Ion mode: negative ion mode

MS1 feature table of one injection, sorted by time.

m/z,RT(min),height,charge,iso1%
299.787,18.47,1.7e1,-,-
517.619,18.50,1.7e1,-,-
190.881,18.50,1.4e1,-,-
576.674,18.50,6.1e0,-,-
163.888,18.52,1.2e1,-,-
745.515,18.52,1.0e1,-,-
376.705,18.53,5.1e0,-,-
122.966,18.55,2.1e1,-,-
363.722,18.55,1.7e1,-,-
249.812,18.55,1.1e1,-,-
240.863,18.57,1.2e1,-,-
392.829,18.60,2.0e1,-,-
137.008,18.62,1.7e1,-,-
506.600,18.62,6.1e0,-,-
393.831,18.64,1.6e1,-,-
394.823,18.64,1.5e1,-,-
357.718,18.67,1.3e1,-,-
453.679,18.67,1.0e1,-,-
451.753,18.67,9.4e0,-,-
247.936,18.69,2.2e1,-,-
320.763,18.69,1.4e1,-,-
146.936,18.69,1.3e1,-,-
512.649,18.69,4.1e0,-,-
122.971,18.70,1.3e1,-,-
299.789,18.72,1.6e1,-,-
142.895,18.72,1.3e1,-,-
258.816,18.72,6.4e0,-,-
411.688,18.72,5.1e0,-,-
188.887,18.74,1.0e1,-,-
304.875,18.74,7.1e0,-,-
446.670,18.76,9.6e0,-,-
296.785,18.77,9.1e0,-,-
189.887,18.77,7.1e0,-,-
215.822,18.79,1.0e1,-,-
115.919,18.81,5.1e0,-,-
190.884,18.82,1.5e1,-,-
190.927,18.82,7.3e0,-,-
143.897,18.84,1.9e1,-,-
148.898,18.84,1.4e1,-,-
142.901,18.84,1.3e1,-,-
247.814,18.84,1.0e1,-,-
531.715,18.84,9.1e0,-,-
218.827,18.86,1.0e1,-,-
103.921,18.86,8.1e0,-,-
451.688,18.86,4.1e0,-,-
220.828,18.87,1.3e1,-,-
318.755,18.87,9.1e0,-,-
178.839,18.87,9.1e0,-,-
272.797,18.87,6.7e0,-,-
174.861,18.89,5.1e0,-,-
190.888,18.91,1.5e1,-,-
296.791,18.91,1.3e1,-,-
477.679,18.91,6.1e0,-,-
540.721,18.91,5.1e0,-,-
678.599,18.93,6.1e0,-,-
143.901,18.94,1.6e1,-,-
394.818,18.94,9.1e0,-,-
521.606,18.94,6.2e0,-,-
444.675,18.96,1.4e1,-,-
262.813,18.96,9.1e0,-,-
243.856,18.98,7.1e0,-,-
308.775,18.99,2.4e1,-,-
310.780,19.01,1.8e1,-,-
448.694,19.01,9.1e0,-,-
600.673,19.01,6.3e0,-,-
366.735,19.03,1.1e1,-,-
603.643,19.03,7.4e0,-,-
227.822,19.03,6.1e0,-,-
240.862,19.04,1.3e1,-,-
146.938,19.04,1.3e1,-,-
137.011,19.04,1.2e1,-,-
391.823,19.04,1.2e1,-,-
259.826,19.04,1.0e1,-,-
361.706,19.04,1.0e1,-,-
363.710,19.06,1.3e1,-,-
305.782,19.08,2.6e1,-,-
142.896,19.08,1.5e1,-,-
180.865,19.08,9.4e0,-,-
219.832,19.08,9.1e0,-,-
637.612,19.08,4.1e0,-,-
547.582,19.08,3.0e0,-,-
450.678,19.10,1.1e1,-,-
530.735,19.11,6.1e0,-,-
140.899,19.13,1.9e1,-,-
390.838,19.13,1.6e1,-,-
258.826,19.13,7.1e0,-,-
686.593,19.13,3.0e0,-,-
365.724,19.15,9.1e0,-,-
591.588,19.16,9.1e0,-,-
182.870,19.16,5.8e0,-,-
188.883,19.18,1.4e1,-,-
217.823,19.18,1.3e1,-,-
449.673,19.18,1.0e1,-,-
417.687,19.18,3.6e0,-,-
390.823,19.20,1.5e1,-,-
604.634,19.21,7.1e0,-,-
357.709,19.21,5.5e0,-,-
183.016,19.21,4.1e0,-,-
387.710,19.21,3.0e0,-,-
537.718,19.23,6.1e0,-,-
174.866,19.23,5.1e0,-,-
252.779,19.23,3.0e0,-,-
292.788,19.25,6.1e0,-,-
304.872,19.27,8.1e0,-,-
256.827,19.27,8.1e0,-,-
310.782,19.28,1.8e1,-,-
299.794,19.28,1.5e1,-,-
190.889,19.28,1.2e1,-,-
545.604,19.28,5.1e0,-,-
599.569,19.28,5.1e0,-,-
220.828,19.30,1.0e1,-,-
440.683,19.30,4.1e0,-,-
104.927,19.30,3.0e0,-,-
392.827,19.33,1.2e1,-,-
103.919,19.33,7.1e0,-,-
503.632,19.33,6.1e0,-,-
148.904,19.35,1.1e1,-,-
447.680,19.35,8.1e0,-,-
184.895,19.37,9.1e0,-,-
